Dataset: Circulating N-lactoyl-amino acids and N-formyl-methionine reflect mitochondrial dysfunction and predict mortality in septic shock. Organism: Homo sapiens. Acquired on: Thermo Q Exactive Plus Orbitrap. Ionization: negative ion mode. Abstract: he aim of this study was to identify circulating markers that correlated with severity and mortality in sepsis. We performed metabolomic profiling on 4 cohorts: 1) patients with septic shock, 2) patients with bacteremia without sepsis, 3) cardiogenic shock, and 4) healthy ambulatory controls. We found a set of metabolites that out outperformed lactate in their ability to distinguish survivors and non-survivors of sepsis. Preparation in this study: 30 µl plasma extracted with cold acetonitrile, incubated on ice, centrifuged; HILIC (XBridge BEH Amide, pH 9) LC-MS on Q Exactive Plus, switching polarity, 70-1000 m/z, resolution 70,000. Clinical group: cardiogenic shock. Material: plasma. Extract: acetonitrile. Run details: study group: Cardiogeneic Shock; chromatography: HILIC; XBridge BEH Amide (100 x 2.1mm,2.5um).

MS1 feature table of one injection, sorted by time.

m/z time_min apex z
442.946 5.53 1.6e5 -
675.902 5.53 1.6e5 -
620.870 5.53 1.5e5 -
134.944 5.53 1.4e5 -
582.914 5.53 1.2e5 -
285.086 5.53 1.2e5 -
367.966 5.53 1.1e5 -
816.825 5.53 1.1e5 -
328.900 5.53 1.0e5 -
340.927 5.53 1.0e5 -
260.065 5.53 9.6e4 -
352.723 5.53 8.8e4 -
375.009 5.53 8.3e4 -
314.931 5.53 8.2e4 -
535.915 5.53 7.3e4 -
89.038 5.53 6.4e4 -
258.946 5.53 6.0e4 -
748.851 5.53 4.9e4 -
283.995 5.55 7.6e5 -
223.062 5.55 7.1e5 -
342.971 5.55 7.0e5 -
417.018 5.55 6.5e5 -
172.012 5.55 5.6e5 -
175.012 5.55 3.9e5 -
370.078 5.55 3.8e5 -
319.041 5.55 3.6e5 -
191.007 5.55 3.3e5 -
316.031 5.55 3.1e5 -
511.985 5.55 3.0e5 -
170.033 5.55 2.7e5 -
147.017 5.55 2.5e5 -
326.940 5.55 2.3e5 -
169.002 5.55 2.3e5 -
484.938 5.55 2.2e5 -
244.994 5.55 2.1e5 -
437.938 5.55 2.0e5 -
170.043 5.55 2.0e5 -
344.969 5.55 1.5e5 -
579.925 5.55 1.3e5 -
419.016 5.55 1.3e5 -
190.025 5.55 1.2e5 -
486.954 5.55 1.2e5 -
172.001 5.55 1.1e5 -
391.896 5.55 1.1e5 -
285.993 5.55 1.1e5 -
589.838 5.55 1.1e5 -
171.006 5.55 1.0e5 -
509.890 5.55 9.9e4 -
592.831 5.55 9.7e4 -
715.839 5.55 9.3e4 -
336.933 5.55 9.2e4 -
296.919 5.55 8.8e4 -
462.009 5.55 8.8e4 -
171.139 5.55 8.6e4 -
522.893 5.55 8.5e4 -
636.903 5.55 7.8e4 -
119.046 5.55 7.7e4 -
219.051 5.55 5.8e4 -
125.036 5.55 5.7e4 -
265.044 5.55 5.5e4 -
89.023 5.55 5.5e4 -
260.076 5.57 5.3e5 -
423.994 5.57 3.6e5 -
263.095 5.57 3.2e5 -
257.066 5.57 1.8e5 -
214.956 5.57 1.5e5 -
329.035 5.57 1.5e5 -
427.012 5.57 1.5e5 -
364.032 5.57 1.4e5 -
412.908 5.57 1.4e5 -
219.038 5.57 1.3e5 -
265.995 5.57 1.2e5 -
365.136 5.57 1.1e5 -
222.048 5.57 9.8e4 -
199.038 5.57 8.5e4 -
438.904 5.57 7.9e4 -
113.001 5.57 7.7e4 -
363.973 5.57 7.4e4 -
646.799 5.57 4.3e4 -
133.081 5.59 8.5e5 -
266.055 5.59 7.8e5 1
156.927 5.59 6.3e5 -
394.878 5.59 3.5e5 -
326.016 5.59 3.0e5 -
492.855 5.59 2.2e5 -
160.968 5.59 1.7e5 -
311.098 5.61 3.4e5 -
299.102 5.61 2.7e5 -
469.096 5.61 2.0e5 -
248.000 5.61 9.1e4 -
310.126 5.61 5.6e4 -
183.060 5.61 4.7e4 -
271.071 5.63 3.1e5 -
95.014 5.63 2.4e5 -
238.093 5.63 1.7e5 -
221.031 5.63 1.5e5 -
265.075 5.63 1.2e5 -
393.883 5.63 9.3e4 -
151.061 5.63 8.6e4 -
157.062 5.63 8.0e4 -
156.042 5.63 7.6e4 -
97.965 5.63 7.1e4 -
248.065 5.65 7.3e5 -
179.038 5.65 7.0e5 -
271.114 5.65 6.5e5 -
87.009 5.65 5.2e5 -
277.134 5.65 3.9e5 -
184.073 5.65 1.4e5 -
145.062 5.65 1.3e5 -
267.091 5.65 1.0e5 -
286.060 5.65 9.9e4 -
181.061 5.65 8.1e4 -
102.020 5.65 5.7e4 -
120.038 5.65 5.3e4 -
155.046 5.67 6.5e5 -
199.001 5.67 5.8e5 -
327.153 5.67 4.4e5 -
318.096 5.67 4.3e5 -
203.104 5.67 2.7e5 -
212.160 5.67 2.7e5 -
350.870 5.67 2.4e5 -
394.955 5.67 1.8e5 -
150.023 5.67 1.7e5 -
196.926 5.67 1.5e5 -
143.108 5.67 1.4e5 -
296.979 5.67 1.2e5 -
254.891 5.67 1.1e5 -
296.882 5.67 1.0e5 -
448.847 5.67 1.0e5 -
394.859 5.67 9.7e4 -
425.130 5.67 9.2e4 -
351.961 5.67 8.2e4 -
256.086 5.67 8.0e4 -
110.036 5.67 7.6e4 -
352.868 5.67 7.2e4 -
138.020 5.67 6.7e4 -
244.059 5.67 6.3e4 -
227.104 5.67 5.7e4 -
159.030 5.67 4.3e4 -
101.061 5.69 8.4e5 -
72.009 5.69 7.1e5 -
182.970 5.69 6.0e5 -
252.893 5.69 4.3e5 -
156.007 5.69 3.7e5 -
116.960 5.69 3.5e5 -
218.007 5.69 3.3e5 -
197.055 5.69 2.3e5 -
95.986 5.69 1.7e5 -
159.066 5.69 1.2e5 -
303.131 5.69 1.1e5 -
72.970 5.69 9.2e4 -
175.025 5.69 7.5e4 -
117.019 5.71 6.8e5 -
191.056 5.71 5.4e5 -
149.046 5.71 4.7e5 -
105.019 5.71 4.0e5 -
129.019 5.71 3.1e5 -
254.982 5.71 2.5e5 -
99.045 5.71 2.1e5 -
91.030 5.71 2.0e5 -
367.105 5.73 7.0e5 -
196.983 5.73 7.0e5 -
336.971 5.73 5.0e5 -
259.091 5.73 4.3e5 -
263.097 5.73 3.2e5 -
132.067 5.73 2.9e5 -
116.024 5.73 2.3e5 -
257.064 5.73 2.3e5 -
360.990 5.75 8.9e5 -
170.043 5.75 6.6e5 -
282.057 5.75 4.7e5 -
524.996 5.75 3.8e5 -
174.037 5.75 3.1e5 -
420.018 5.75 2.6e5 -
426.961 5.75 2.4e5 -
238.031 5.76 9.0e5 -
731.012 5.76 8.4e5 1
650.053 5.76 6.1e5 -
442.993 5.76 5.8e5 -
590.968 5.76 5.3e5 -
508.965 5.76 4.6e5 -
364.060 5.76 4.3e5 -
648.047 5.76 4.2e5 -
171.028 5.76 3.6e5 -
754.973 5.76 2.9e5 -
487.002 5.76 2.5e5 -
198.027 5.76 2.5e5 -
444.036 5.76 1.7e5 -
484.040 5.78 9.1e5 -
141.028 5.78 8.3e5 -
568.050 5.78 7.8e5 -
566.043 5.78 6.1e5 -
813.015 5.78 3.5e5 -
732.057 5.78 3.4e5 -
305.038 5.80 8.8e5 -
223.031 5.80 7.7e5 -
768.021 5.80 4.6e5 -
305.203 5.80 4.4e5 -
534.017 5.80 4.2e5 -
79.451 5.80 3.1e5 -
